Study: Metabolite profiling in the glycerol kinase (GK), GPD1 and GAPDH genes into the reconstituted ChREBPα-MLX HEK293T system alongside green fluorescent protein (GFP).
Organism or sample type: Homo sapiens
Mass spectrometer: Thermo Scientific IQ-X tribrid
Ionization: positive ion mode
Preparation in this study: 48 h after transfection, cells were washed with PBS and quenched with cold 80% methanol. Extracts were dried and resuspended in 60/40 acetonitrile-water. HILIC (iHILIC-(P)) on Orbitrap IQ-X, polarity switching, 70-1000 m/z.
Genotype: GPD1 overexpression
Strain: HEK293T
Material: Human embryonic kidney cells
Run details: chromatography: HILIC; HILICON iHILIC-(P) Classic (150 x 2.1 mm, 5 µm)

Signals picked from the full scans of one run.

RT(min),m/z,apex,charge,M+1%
4.87,496.208,3.6e4,-,-
4.90,84.081,1.0e5,-,-
4.93,370.234,5.1e4,-,-
4.98,194.085,5.9e5,1,4
4.98,263.169,5.7e5,-,-
4.98,250.051,5.4e5,-,-
4.98,84.045,5.3e5,-,-
4.98,129.102,4.0e5,-,-
4.98,246.124,3.8e5,-,-
4.98,213.124,3.7e5,-,-
4.98,400.175,3.4e5,-,-
4.98,256.097,3.4e5,-,-
4.98,176.139,1.9e5,-,-
4.98,322.107,1.8e5,-,-
4.98,184.073,1.8e5,-,-
4.98,227.043,1.6e5,-,-
4.98,132.503,1.4e5,-,-
4.98,298.115,1.3e5,-,-
4.98,223.165,1.2e5,-,-
4.98,131.703,1.2e5,-,-
4.98,371.316,1.2e5,-,-
4.98,222.149,1.0e5,-,-
4.98,270.145,9.0e4,-,-
4.98,514.313,8.1e4,-,-
4.98,324.130,7.6e4,-,-
5.00,288.192,2.6e5,-,-
5.00,87.094,1.9e5,-,-
5.00,193.155,8.1e4,-,-
5.00,183.113,7.8e4,-,-
5.03,307.044,2.6e5,-,-
5.03,118.079,2.5e5,-,-
5.05,140.068,5.4e5,-,-
5.05,137.046,3.6e5,-,-
5.05,273.121,3.0e5,-,-
5.05,456.417,1.7e5,-,-
5.05,192.025,1.1e5,-,-
5.05,192.066,1.1e5,-,-
5.05,117.748,8.4e4,-,-
5.05,269.088,7.4e4,-,-
5.05,379.244,5.6e4,-,-
5.08,243.171,2.1e5,-,-
5.08,236.163,1.0e5,-,-
5.08,245.150,4.5e4,-,-
5.10,118.093,3.4e5,3,32
5.13,118.094,2.4e5,-,-
5.15,209.092,3.4e5,-,-
5.15,207.998,1.2e5,-,-
5.15,123.079,1.0e5,-,-
5.18,130.086,6.4e5,-,-
5.18,303.192,3.8e5,-,-
5.18,204.894,2.6e5,-,-
5.18,203.357,2.5e5,-,-
5.18,102.092,1.8e5,-,-
5.18,100.112,1.7e5,-,-
5.18,92.037,1.5e5,-,-
5.18,74.060,1.1e5,-,-
5.20,204.144,4.5e5,-,-
5.20,144.102,2.7e5,-,-
5.20,204.093,1.7e5,-,-
5.23,96.922,1.7e5,-,-
5.26,132.110,3.9e5,-,-
5.26,132.113,1.8e5,-,-
5.26,132.089,1.8e5,-,-
5.26,80.050,1.3e5,-,-
5.26,306.060,1.1e5,-,-
5.26,100.051,5.4e4,-,-
5.28,86.098,7.2e5,1,12
5.28,268.104,5.4e5,1,15
5.28,86.099,4.4e5,-,-
5.28,115.075,8.9e4,-,-
5.28,131.703,8.5e4,-,-
5.28,132.503,8.2e4,-,-
5.28,200.184,4.7e4,-,-
5.28,290.241,4.2e4,-,-
5.33,295.130,1.7e5,-,-
5.33,87.094,1.5e5,-,-
5.36,353.193,2.2e5,-,-
5.36,161.092,1.2e5,-,-
5.36,88.112,8.9e4,-,-
5.36,370.235,7.7e4,-,-
5.36,760.585,6.8e4,-,-
5.36,226.181,6.5e4,-,-
5.36,366.167,6.0e4,-,-
5.36,514.313,5.8e4,-,-
5.36,418.165,5.2e4,-,-
5.36,262.148,4.8e4,-,-
5.36,170.118,4.4e4,-,-
5.38,222.098,5.5e5,1,8
5.38,150.053,5.5e5,-,-
5.38,150.052,5.1e5,-,-
5.38,300.121,3.9e5,-,-
5.38,114.092,1.9e5,-,-
5.38,210.080,1.0e5,-,-
5.38,87.044,9.9e4,-,-
5.41,151.058,4.8e5,-,-
5.41,186.076,3.4e5,1,12
5.41,338.139,2.3e5,-,-
5.41,174.113,2.1e5,-,-
5.41,201.124,2.0e5,-,-
5.41,393.189,1.9e5,-,-
